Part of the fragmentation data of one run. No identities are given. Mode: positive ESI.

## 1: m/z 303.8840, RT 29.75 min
{"peaks": [[58.0668, 10], [58.0726, 5], [65.0404, 7], [72.9404, 2], [91.0548, 100], [128.8699, 14], [143.8579, 15], [172.8684, 11], [212.2322, 75]]}

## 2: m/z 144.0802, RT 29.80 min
{"peaks": [[51.0318, 18], [56.9662, 6], [57.9397, 100], [58.9438, 19], [70.0679, 21], [71.9550, 14], [77.0380, 25], [84.9615, 38], [91.0541, 18], [98.9564, 47], [101.0411, 12], [128.0436, 5], [128.0532, 5], [142.0707, 10], [144.0798, 79]]}

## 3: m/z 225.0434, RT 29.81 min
{"peaks": [[84.9651, 4], [95.0903, 5], [118.9980, 6], [162.9463, 17], [162.9571, 3], [164.9651, 5], [191.0099, 5], [192.9980, 49], [209.0325, 100]]}

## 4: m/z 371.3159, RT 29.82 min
{"peaks": [[71.0850, 3], [73.0491, 33], [101.0641, 3], [111.0471, 5], [129.0565, 7], [133.0132, 5], [147.0661, 3], [176.9798, 3], [178.9647, 8], [191.0030, 5], [205.0146, 3], [206.9998, 4], [207.0251, 6], [222.9333, 15], [248.9869, 18], [250.9668, 58], [265.0247, 16], [266.9992, 100], [268.9780, 5], [281.0496, 15], [285.0125, 7], [355.0731, 29]]}

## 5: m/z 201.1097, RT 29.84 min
{"peaks": [[55.9384, 44], [56.9475, 68], [71.9340, 11], [72.9394, 33], [91.0489, 4], [97.9704, 100], [100.9304, 23], [144.9514, 22], [160.9948, 17]]}

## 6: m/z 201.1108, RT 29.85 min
{"peaks": [[55.9377, 42], [56.9448, 100], [70.9618, 8], [71.9300, 13], [72.9361, 8], [72.9429, 8], [84.0860, 6], [97.9695, 91], [100.9315, 29], [100.9688, 45], [129.0677, 4], [130.0588, 4], [141.9591, 29]]}

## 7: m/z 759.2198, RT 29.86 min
{"peaks": [[147.0686, 5], [207.0312, 37], [222.0879, 26], [265.0249, 14], [281.0525, 100], [282.0445, 18], [282.0586, 26], [326.9619, 23], [341.0253, 24], [342.0143, 32], [430.0869, 100], [430.1064, 27], [504.1241, 10]]}

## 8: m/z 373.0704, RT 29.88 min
{"peaks": [[73.0485, 34], [75.0442, 7], [133.0155, 6], [135.0070, 4], [147.0627, 3], [149.0476, 4], [180.9557, 5], [192.9901, 4], [207.0170, 4], [207.0349, 3], [209.0291, 7], [224.9334, 8], [248.9970, 3], [250.9622, 10], [250.9828, 20], [251.9689, 8], [252.9630, 43], [265.0170, 7], [266.9992, 41], [268.0032, 18], [268.9955, 100], [270.9753, 4], [281.0612, 2], [283.0463, 15], [285.0050, 3], [341.0312, 3], [356.1007, 6], [357.0677, 75]]}

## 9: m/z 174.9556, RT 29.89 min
{"peaks": [[51.0262, 7], [55.0550, 5], [55.9355, 4], [57.9357, 21], [70.9445, 4], [72.9375, 4], [74.9324, 11], [77.0444, 13], [84.9612, 13], [92.9024, 100], [98.9644, 12], [131.0506, 3], [133.9206, 11], [133.9340, 3]]}

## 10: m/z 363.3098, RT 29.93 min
{"peaks": [[56.9656, 5], [73.0617, 12], [77.0373, 12], [79.0601, 6], [95.0834, 13], [113.0256, 88], [121.0952, 34], [132.9932, 8], [149.0190, 13], [160.9884, 31], [161.1355, 35], [217.0422, 51], [217.0509, 53], [217.0585, 90], [235.0608, 47], [251.0459, 44], [253.0658, 11], [261.0334, 89], [261.0460, 100], [279.0529, 23], [345.3170, 26]]}

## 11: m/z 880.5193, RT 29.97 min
{"peaks": [[353.2084, 12], [475.2622, 42], [723.4230, 69], [741.3951, 71], [845.4578, 9], [845.4748, 44], [845.5092, 100]]}

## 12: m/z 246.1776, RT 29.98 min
{"peaks": [[84.9561, 5], [228.1260, 100]]}

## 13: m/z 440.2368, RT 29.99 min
{"peaks": [[152.0617, 11], [340.1888, 100], [423.3637, 56]]}

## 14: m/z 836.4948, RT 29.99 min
{"peaks": [[221.1354, 17], [249.1355, 24], [330.9655, 7], [697.3937, 30], [697.4291, 10], [801.4333, 100], [801.4647, 73], [801.4932, 17], [836.4853, 28]]}

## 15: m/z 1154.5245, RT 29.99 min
{"peaks": [[155.0687, 14], [241.1031, 3], [259.1320, 1], [413.1983, 3], [431.1645, 5], [517.2325, 5], [603.2812, 4], [689.3057, 7], [1154.5139, 100]]}

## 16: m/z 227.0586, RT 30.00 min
{"peaks": [[56.9674, 17], [57.0359, 14], [66.9848, 18], [80.0558, 8], [80.9663, 8], [84.0828, 8], [84.9584, 41], [98.9616, 12], [108.9953, 38], [125.9823, 10], [126.9632, 10], [132.9054, 16], [135.0958, 15], [140.0509, 15], [149.9078, 11], [152.9852, 100], [157.8933, 8], [167.8676, 12], [170.9991, 28], [181.0791, 31], [183.0910, 12], [184.0882, 8], [184.1078, 29], [185.8954, 33], [191.0226, 17], [194.9931, 15], [195.0164, 26], [211.0401, 9]]}

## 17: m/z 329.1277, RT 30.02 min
{"peaks": [[80.9752, 3], [98.9852, 100], [108.9954, 12], [152.9792, 5], [152.9891, 31], [227.0554, 40]]}

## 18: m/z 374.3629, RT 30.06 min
{"peaks": [[73.0471, 5], [73.0517, 2], [74.0512, 1], [75.0418, 2], [75.0528, 1], [88.0789, 5], [132.1019, 10], [150.1213, 3], [151.0392, 3], [191.9952, 2], [250.9732, 1], [251.9744, 13], [253.9626, 8], [267.9913, 3], [268.0086, 7], [268.9845, 2], [269.0007, 2], [269.9952, 19], [282.0466, 3], [330.3406, 11], [358.0699, 12], [374.3661, 100]]}

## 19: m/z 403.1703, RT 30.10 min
{"peaks": [[65.0443, 8], [83.0487, 11], [111.0090, 6], [129.0190, 15], [139.0026, 9], [172.9755, 6], [178.0703, 12], [179.0453, 5], [179.0642, 5], [185.0850, 15], [190.9906, 72], [197.0051, 18], [213.0777, 9], [250.0518, 6], [285.1088, 7], [291.0469, 22], [294.0326, 21], [295.0841, 19], [313.0893, 30], [313.1094, 5], [320.7893, 7], [341.0940, 14], [347.1064, 100], [367.0428, 7], [367.0712, 20], [385.0569, 11], [385.0853, 73], [403.1663, 10]]}

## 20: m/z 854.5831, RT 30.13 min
{"peaks": [[147.1028, 19], [247.2048, 2], [291.2276, 10], [327.1820, 8], [525.3812, 10], [745.4963, 16], [837.5089, 17], [837.5382, 47], [837.5646, 36], [837.5949, 9], [854.5789, 100]]}

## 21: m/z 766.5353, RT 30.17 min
{"peaks": [[131.0738, 6], [147.0996, 7], [149.0800, 8], [183.1061, 3], [203.1261, 6], [221.1164, 3], [223.1144, 4], [239.1243, 5], [239.1358, 3], [247.2100, 3], [295.1680, 5], [311.1850, 3], [347.2573, 4], [365.2604, 3], [365.2793, 3], [367.2335, 15], [437.2946, 2], [437.3371, 7], [657.4507, 8], [749.5125, 100], [766.5276, 8]]}

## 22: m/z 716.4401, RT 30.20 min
{"peaks": [[73.0626, 7], [75.0504, 2], [133.0835, 14], [147.1001, 42], [327.1743, 36], [331.1888, 4], [375.2220, 12], [403.0953, 8], [607.3572, 5], [670.6406, 21], [699.3794, 33], [699.4102, 16], [699.4341, 27], [716.4445, 100]]}

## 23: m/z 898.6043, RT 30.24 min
{"peaks": [[147.1016, 5], [165.0866, 3], [203.1286, 3], [223.1244, 5], [271.1476, 12], [367.2178, 10], [815.4757, 3], [815.5118, 8], [881.5239, 8], [881.5784, 100], [898.6072, 85]]}

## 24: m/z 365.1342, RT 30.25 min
{"peaks": [[101.0703, 47], [201.8803, 100], [324.1080, 42]]}

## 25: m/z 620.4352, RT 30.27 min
{"peaks": [[57.0397, 17], [75.0541, 4], [149.0746, 25], [221.1360, 69], [239.1340, 14], [603.3886, 100], [603.4150, 33], [603.4362, 11]]}

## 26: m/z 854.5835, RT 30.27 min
{"peaks": [[147.1035, 10], [203.1258, 14], [209.1140, 2], [221.1395, 5], [271.1485, 18], [291.2264, 3], [295.1790, 10], [327.1871, 8], [335.2664, 6], [367.2298, 4], [453.3206, 3], [525.3652, 4], [815.5123, 7], [837.4934, 12], [837.5504, 100], [854.5862, 57]]}

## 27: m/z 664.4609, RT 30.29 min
{"peaks": [[75.0502, 2], [121.0638, 6], [131.0780, 4], [149.0801, 23], [165.0864, 9], [221.1340, 15], [221.1489, 3], [227.1235, 5], [227.1392, 7], [283.1424, 7], [291.2364, 16], [391.2870, 6], [409.2787, 8], [481.3258, 9], [481.3534, 15], [647.4012, 26], [647.4342, 100]]}

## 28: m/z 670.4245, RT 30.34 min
{"peaks": [[583.3300, 4], [584.2984, 10], [670.4236, 100]]}

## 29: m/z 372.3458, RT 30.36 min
{"peaks": [[73.0482, 36], [74.0496, 24], [111.0483, 6], [129.0538, 9], [133.0128, 8], [149.0447, 7], [178.9638, 7], [206.9964, 5], [207.0343, 5], [208.0312, 7], [222.9401, 10], [223.9369, 15], [248.9897, 9], [249.9852, 21], [250.9668, 17], [250.9907, 4], [251.9683, 45], [265.0159, 14], [266.0159, 14], [266.9982, 57], [267.9983, 100], [268.9906, 5], [269.9841, 5], [281.0544, 9], [282.0479, 16], [282.0608, 5], [355.1066, 8], [356.0650, 59]]}

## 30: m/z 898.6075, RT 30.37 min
{"peaks": [[147.1057, 12], [291.2337, 12], [315.1661, 8], [315.1862, 3], [367.2241, 6], [569.4265, 6], [881.5398, 100], [881.5726, 26], [881.6057, 28], [895.7582, 19]]}

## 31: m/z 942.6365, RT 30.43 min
{"peaks": [[101.0552, 8], [147.0924, 7], [147.1068, 18], [277.1619, 2], [295.1784, 9], [359.2199, 5], [367.2331, 11], [367.2472, 8], [485.3570, 32], [925.5588, 9], [925.5964, 100], [925.6243, 80]]}

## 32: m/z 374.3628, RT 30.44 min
{"peaks": [[73.0474, 32], [74.0485, 23], [75.0467, 17], [88.0811, 11], [114.0678, 6], [133.0119, 7], [156.8886, 11], [225.9323, 30], [251.9814, 50], [252.9671, 14], [253.9624, 54], [267.0092, 19], [267.9971, 9], [268.9980, 100], [269.9958, 89], [270.0159, 14], [282.0562, 5], [283.0501, 14], [312.3042, 20], [312.3289, 35], [325.2280, 10], [330.3432, 21], [357.0485, 21], [358.0782, 70], [358.0939, 11]]}

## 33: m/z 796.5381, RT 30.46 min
{"peaks": [[57.0365, 5], [57.0397, 2], [133.0853, 3], [149.0766, 10], [149.0875, 2], [221.1414, 26], [291.2267, 28], [485.3434, 21], [537.4901, 9], [541.3808, 3], [608.6978, 3], [750.7692, 17], [779.4822, 7], [779.4954, 5], [779.5175, 66], [796.5283, 100]]}

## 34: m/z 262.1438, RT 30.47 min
{"peaks": [[55.0211, 6], [84.9593, 3], [143.0795, 6], [145.0620, 15], [147.0629, 4], [186.0885, 25], [187.0933, 13], [187.1071, 18], [203.1324, 22], [232.0930, 13], [246.1098, 79], [247.1204, 22], [262.1413, 100]]}

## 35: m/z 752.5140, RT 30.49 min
{"peaks": [[57.0353, 3], [75.0467, 2], [131.0706, 7], [133.0811, 2], [147.0757, 3], [149.0797, 15], [165.0931, 7], [209.1141, 3], [221.1352, 19], [247.2010, 3], [291.2316, 9], [315.1827, 12], [371.2028, 7], [441.2942, 2], [441.3106, 8], [441.3329, 8], [497.3310, 3], [497.3793, 2], [569.3867, 15], [569.4091, 3], [735.4861, 100], [752.5087, 91]]}

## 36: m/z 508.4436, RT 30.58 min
{"peaks": [[196.1326, 7], [214.1434, 3], [221.9555, 2], [295.3106, 35], [380.0990, 2], [385.0967, 1], [508.4456, 100]]}

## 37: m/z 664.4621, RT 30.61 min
{"peaks": [[89.0619, 7], [121.0600, 3], [133.0894, 8], [147.0816, 3], [147.0970, 6], [159.1141, 7], [211.1408, 8], [221.1260, 4], [277.2067, 7], [277.2166, 2], [409.2820, 11], [647.4230, 52], [647.4507, 30], [664.4534, 100]]}

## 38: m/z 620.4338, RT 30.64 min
{"peaks": [[121.0679, 4], [133.0935, 4], [233.1895, 15], [277.2204, 13], [603.3942, 100], [620.4338, 94]]}

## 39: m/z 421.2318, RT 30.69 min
{"peaks": [[146.9823, 11], [321.1472, 40], [380.1041, 2], [421.2272, 100]]}

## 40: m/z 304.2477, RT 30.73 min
{"peaks": [[58.0667, 24], [65.0428, 10], [91.0550, 100], [113.0577, 9], [128.8743, 4], [143.8561, 10], [172.8605, 54], [212.2317, 88], [212.2538, 3]]}

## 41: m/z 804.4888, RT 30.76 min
{"peaks": [[105.0681, 6], [133.0925, 2], [225.1311, 6], [787.4369, 5], [787.4726, 17], [804.4836, 100]]}

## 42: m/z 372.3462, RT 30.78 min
{"peaks": [[73.0489, 36], [74.0470, 6], [133.0071, 5], [148.0648, 4], [165.0664, 6], [178.9642, 6], [179.9595, 7], [203.9871, 5], [207.0238, 13], [223.9291, 5], [223.9446, 6], [249.9913, 30], [250.9593, 14], [251.9711, 34], [266.0241, 8], [266.9911, 37], [267.9960, 100], [281.0558, 13], [282.0530, 13], [319.2961, 12], [324.3171, 6], [337.2949, 8], [354.3299, 6], [354.3511, 6], [355.1011, 9], [355.1093, 4], [356.0603, 27], [356.0786, 33]]}

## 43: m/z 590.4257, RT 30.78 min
{"peaks": [[73.0675, 22], [101.0539, 4], [147.1000, 94], [227.1233, 47], [291.2370, 100], [573.4060, 28]]}

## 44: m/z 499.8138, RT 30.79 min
{"peaks": [[105.0707, 100], [106.0673, 100], [149.0988, 40]]}

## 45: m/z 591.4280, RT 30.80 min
{"peaks": [[73.0667, 15], [74.0653, 4], [121.0694, 5], [147.0962, 14], [147.1062, 32], [227.1220, 18], [292.2404, 29], [574.3904, 100]]}

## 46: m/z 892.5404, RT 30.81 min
{"peaks": [[89.0605, 2], [105.0691, 7], [177.1063, 9], [593.3557, 4], [875.5262, 8], [892.5326, 100]]}

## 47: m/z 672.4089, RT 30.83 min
{"peaks": [[87.0428, 7], [89.0583, 13], [105.0638, 6], [133.0847, 24], [147.0788, 16], [149.1004, 2], [177.1112, 13], [225.1397, 26], [373.2130, 11], [393.3026, 11], [445.2661, 16], [447.2531, 4], [509.4144, 4], [551.2848, 22], [551.3428, 36], [655.3754, 100], [655.4154, 10], [672.4103, 84]]}

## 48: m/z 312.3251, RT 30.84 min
{"peaks": [[55.0587, 51], [69.0695, 100], [70.0647, 14], [149.0159, 63]]}

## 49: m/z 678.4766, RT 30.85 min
{"peaks": [[73.0651, 9], [73.0734, 2], [75.0430, 2], [89.0622, 5], [101.0581, 3], [121.0631, 6], [147.1022, 40], [165.0920, 4], [247.2119, 7], [271.1533, 2], [291.2291, 11], [371.2053, 5], [441.3472, 7], [569.4013, 8], [569.4215, 3], [661.4459, 87], [678.4761, 100]]}

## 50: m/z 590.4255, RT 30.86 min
{"peaks": [[73.0683, 31], [75.0429, 11], [121.0678, 31], [147.1000, 100], [165.0873, 11], [227.1261, 8], [247.2057, 9], [259.2046, 5], [283.1451, 14], [283.1618, 5], [291.2340, 53], [481.3529, 12], [573.3788, 54], [573.4004, 84]]}

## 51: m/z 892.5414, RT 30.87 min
{"peaks": [[105.0713, 4], [131.0806, 1], [133.0850, 6], [175.0970, 2], [177.1169, 6], [225.1262, 6], [225.1344, 2], [373.2258, 3], [754.7122, 1], [875.5060, 14], [875.5396, 15], [892.5323, 100]]}

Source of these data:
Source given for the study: vinegar
MS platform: Agilent 5977B,  TripleTOF5600
Sample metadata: material: commercial vinegar
Dataset: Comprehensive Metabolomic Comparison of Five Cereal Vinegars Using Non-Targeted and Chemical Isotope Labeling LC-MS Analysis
